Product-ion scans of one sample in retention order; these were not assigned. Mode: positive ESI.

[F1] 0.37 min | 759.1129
121.0653   373
138.0916   140
622.0293   1000
623.0311   137

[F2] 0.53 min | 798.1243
160.0763   1000
161.0795   83
177.1029   907
178.1074   116
622.0234   58

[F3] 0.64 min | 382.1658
84.9612   126
138.0235   80
156.0352   89
174.0444   132
184.0298   883
185.0305   47
202.0395   1000
220.0492   304
221.0541   68
283.0999   72

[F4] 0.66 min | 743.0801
122.0580   193
643.9245   51
644.0112   1000
645.0148   146
705.9684   50

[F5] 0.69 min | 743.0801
122.0563   195
644.0112   1000
645.0139   143

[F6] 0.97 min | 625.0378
477.9901   46
540.0062   114
622.0288   1000
623.0317   182

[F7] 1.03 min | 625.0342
477.9898   44
540.0071   120
622.0286   1000
623.0316   185

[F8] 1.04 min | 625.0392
477.9901   57
540.0065   131
558.0188   44
622.0289   1000
623.0322   180

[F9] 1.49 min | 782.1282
144.0813   1000
145.0843   99
161.1082   179
622.0269   182

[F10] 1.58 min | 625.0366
477.9890   42
540.0059   114
622.0289   1000
623.0320   176

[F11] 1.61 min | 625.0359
477.9904   42
540.0064   111
622.0286   1000
623.0314   174

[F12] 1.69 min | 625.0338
540.0068   110
622.0287   1000
623.0313   173

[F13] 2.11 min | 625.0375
477.9899   42
540.0067   110
622.0286   1000
623.0316   182

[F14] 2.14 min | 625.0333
477.9906   49
540.0062   119
558.0174   43
622.0286   1000
623.0314   178

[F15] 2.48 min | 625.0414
477.9898   43
540.0064   112
622.0283   1000
623.0320   176

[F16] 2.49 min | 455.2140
116.0699   138
195.0773   538
196.0770   54
213.0854   41
223.0713   1000
224.0755   127
294.1439   53

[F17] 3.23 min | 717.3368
175.0526   401
219.1125   196
245.0914   274
283.1121   322
309.0906   1000
310.0957   189
318.1484   103
358.1740   108
422.1741   290
571.2862   95

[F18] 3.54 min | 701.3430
86.0970   130
104.0534   174
159.0599   195
220.1338   273
245.1865   194
248.1278   214
267.1164   375
293.0965   1000
294.0996   157
406.1810   245

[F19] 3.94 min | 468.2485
150.0562   161
152.0708   74
281.1322   54
285.1578   191
286.1673   48
343.1659   151
344.1740   1000
345.1756   195
468.2500   74

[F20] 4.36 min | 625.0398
540.0073   109
622.0288   1000
623.0316   173

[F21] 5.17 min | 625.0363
540.0067   107
622.0287   1000
623.0311   192

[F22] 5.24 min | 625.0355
477.9904   43
540.0071   109
622.0294   1000
623.0317   176

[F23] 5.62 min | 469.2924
429.2124   47
469.2927   1000

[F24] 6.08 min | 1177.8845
339.2693   66
355.2644   50
357.2797   1000
358.2828   273
373.2744   92
375.2899   159
376.2932   47
783.5754   42
785.5931   102
786.5949   58

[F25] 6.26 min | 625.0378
477.9900   47
540.0063   124
622.0289   1000
623.0316   172

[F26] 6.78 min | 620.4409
331.9560   111
393.9717   224
413.9779   146
415.9732   135
455.9868   197
475.9946   221
477.9897   379
540.0067   1000
541.0095   97
558.0165   314

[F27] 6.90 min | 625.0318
540.0068   104
622.0286   1000
623.0316   175

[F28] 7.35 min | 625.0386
477.9903   48
540.0067   119
558.0175   40
622.0289   1000
623.0322   175

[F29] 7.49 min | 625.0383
477.9902   48
540.0071   119
622.0284   1000
623.0322   181

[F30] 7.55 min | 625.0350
477.9910   45
540.0064   113
622.0287   1000
623.0325   179

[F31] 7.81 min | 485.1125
226.0484   53
485.1125   1000

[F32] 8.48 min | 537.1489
73.0470   180
223.0638   567
225.0433   317
266.9986   366
281.0510   213
285.0110   501
299.0620   382
355.0693   1000
356.0717   382
357.0651   237

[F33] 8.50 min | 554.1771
199.1358   237
223.0626   196
225.0451   278
281.0522   149
299.0665   197
311.2962   186
355.0701   350
550.6304   437
551.6328   1000
552.6346   261

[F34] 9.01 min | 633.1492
223.0657   57
225.0607   39
287.0081   47
301.0568   29
355.0709   69
356.0704   53
357.0689   120
358.0732   27
361.0294   29
633.1497   1000

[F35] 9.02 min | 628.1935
223.0638   526
225.0440   198
267.0000   250
281.0526   231
285.0109   304
299.0630   344
355.0703   1000
356.0711   370
359.0291   225
371.1022   242

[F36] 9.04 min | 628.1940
223.0639   495
225.0430   185
281.0529   164
285.0104   311
299.0614   338
355.0702   1000
356.0705   337
357.0677   177
359.0284   153
371.1011   218

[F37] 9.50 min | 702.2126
223.0638   391
281.0516   263
299.0626   365
341.0185   276
355.0712   1000
356.0701   363
357.0678   319
359.0292   312
371.1018   326
429.0895   257

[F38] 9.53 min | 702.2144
223.0632   382
285.0105   243
299.0621   390
341.0149   159
355.0704   1000
356.0708   354
357.0684   192
359.0309   312
371.1028   251
429.0879   217

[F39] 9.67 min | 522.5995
190.9028   51
522.5983   1000

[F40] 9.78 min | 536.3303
253.0423   336
281.2969   137
282.2795   1000
283.2799   119
299.3079   203
309.1073   610
365.1693   813
366.1747   155
421.2292   131
499.2783   471

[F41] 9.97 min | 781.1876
223.0649   45
285.0116   44
299.0617   63
355.0704   139
356.0724   111
357.0687   152
359.0296   38
371.1022   39
373.0999   42
781.1873   1000

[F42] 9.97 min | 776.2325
223.0642   319
281.0516   227
285.0107   209
299.0627   365
355.0697   1000
356.0702   310
357.0677   185
359.0281   365
371.1006   297
429.0901   190

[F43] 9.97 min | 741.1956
149.0456   365
225.0432   244
239.0950   250
281.0526   431
299.0617   1000
300.0626   292
341.0187   318
355.0715   282
359.0287   499
415.0378   290

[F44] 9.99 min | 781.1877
223.0640   84
299.0631   74
301.0600   41
355.0722   163
356.0712   115
357.0681   126
359.0280   65
361.0245   48
373.0942   56
781.1878   1000

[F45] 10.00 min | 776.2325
223.0632   285
281.0521   223
285.0094   257
299.0627   381
355.0701   1000
356.0715   324
357.0702   225
359.0288   287
371.1010   274
429.0900   261

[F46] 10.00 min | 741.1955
147.0663   276
149.0467   417
225.0424   276
239.0957   236
281.0525   513
299.0618   1000
300.0648   247
341.0177   290
359.0312   442
415.0393   234

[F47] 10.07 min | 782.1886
284.8142   152
587.5565   126
782.1850   1000

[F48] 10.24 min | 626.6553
476.9938   46
477.9924   42
478.9892   65
540.0059   70
541.0089   170
542.0107   84
623.0323   1000
624.0336   739
625.0370   91

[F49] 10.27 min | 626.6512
478.9958   65
541.0117   164
542.0109   57
559.0187   59
622.0244   56
623.0309   1000
624.0331   786
625.0391   89

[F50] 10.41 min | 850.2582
223.0647   179
281.0512   137
299.0616   197
341.0227   143
355.0712   1000
356.0708   311
357.0699   190
359.0292   248
371.1007   422
429.0895   246

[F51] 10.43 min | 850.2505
223.0641   185
281.0521   154
299.0629   295
341.0190   150
355.0701   1000
356.0721   328
357.0674   172
359.0293   272
371.1013   401
429.0899   250

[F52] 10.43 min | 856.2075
223.0631   192
281.0546   167
299.0622   149
355.0705   423
356.0692   410
357.0691   402
358.0686   209
373.0990   186
431.0875   132
856.2070   1000

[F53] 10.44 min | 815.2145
221.0860   239
239.0944   285
281.0504   187
285.0122   253
299.0613   650
355.0690   1000
356.0717   309
357.0699   185
359.0295   240
415.0385   196

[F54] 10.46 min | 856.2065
223.0666   125
299.0627   144
355.0734   280
356.0712   273
357.0678   381
360.0284   123
373.1027   124
374.0917   120
431.0858   103
856.2068   1000

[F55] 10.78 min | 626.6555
331.9577   47
456.9890   64
476.9939   51
477.9938   48
541.0096   185
542.0135   58
559.0225   52
623.0329   1000
624.0358   629
625.0353   86

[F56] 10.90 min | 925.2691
223.0642   181
299.0631   301
355.0704   1000
356.0706   332
357.0685   241
359.0283   294
371.1013   338
429.0894   300
430.0915   167
445.1207   147

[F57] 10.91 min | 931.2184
223.0645   184
355.0684   245
356.0737   317
357.0697   353
358.0656   173
361.0242   173
372.1041   163
373.0984   167
929.2244   1000
931.2222   607

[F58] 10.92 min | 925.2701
223.0637   156
299.0626   250
355.0709   1000
356.0706   263
357.0655   156
359.0294   281
371.1011   465
372.1013   157
429.0902   359
445.1182   147

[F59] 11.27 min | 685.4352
190.9043   7
685.4355   1000

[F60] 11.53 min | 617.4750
393.9733   79
415.9742   87
455.9903   87
475.9935   113
477.9902   189
540.0057   387
558.0210   146
559.5175   1000
560.5229   274
615.5826   77

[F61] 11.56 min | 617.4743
331.9573   64
393.9745   71
455.9859   74
475.9943   76
477.9882   157
540.0063   345
558.0197   139
559.5182   1000
560.5192   428
615.5833   114

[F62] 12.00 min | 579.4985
80.9461   62
90.9774   43
158.9647   92
216.9249   77
218.9229   47
576.3632   54
577.3923   62
579.4955   1000

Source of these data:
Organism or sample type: Acinonyx jubatus
Acquired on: maXis
Sample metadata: method: C18 UHPLC, maXis Q-TOF, positive mode; treatment: diet transition phase 2; material: feces; extract: 50% methanol
Dataset: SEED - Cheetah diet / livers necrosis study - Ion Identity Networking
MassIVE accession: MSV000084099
